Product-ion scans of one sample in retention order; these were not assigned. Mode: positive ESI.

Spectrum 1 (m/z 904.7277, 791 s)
(124.0852 161)
(158.9636 72)
(242.2838 999)
(243.2849 155)
(247.1646 429)
(430.9127 98)
(551.3229 70)
(607.3906 183)
(608.3929 106)
(663.4500 251)

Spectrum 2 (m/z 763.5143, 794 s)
(101.0682 522)
(135.1151 74)
(145.9968 62)
(184.0722 999)
(185.0731 103)
(186.0885 63)
(208.8948 65)
(248.8733 62)
(258.8306 68)
(761.4020 64)

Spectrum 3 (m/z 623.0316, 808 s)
(289.9429 114)
(371.9690 102)
(393.9697 135)
(415.9699 165)
(455.9869 146)
(475.9967 129)
(477.9858 366)
(540.0027 801)
(558.0167 244)
(623.0333 999)

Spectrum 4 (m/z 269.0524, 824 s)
(100.9902 134)
(122.9433 134)
(130.9995 999)
(131.0292 142)
(149.0102 210)
(166.9890 144)
(169.0452 122)
(210.9139 140)
(214.9867 130)
(246.9959 136)

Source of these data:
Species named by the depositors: Homo sapiens
Acquired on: maXis
Preparation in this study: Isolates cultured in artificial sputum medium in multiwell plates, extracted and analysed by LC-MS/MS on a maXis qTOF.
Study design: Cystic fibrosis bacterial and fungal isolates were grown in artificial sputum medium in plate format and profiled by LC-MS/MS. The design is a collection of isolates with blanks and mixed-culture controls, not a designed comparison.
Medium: artificial sputum medium
Material: culture
Project: CF Strains ASM Media
Keywords: Cystic Fibrosis, isolates, pathogen
Accession: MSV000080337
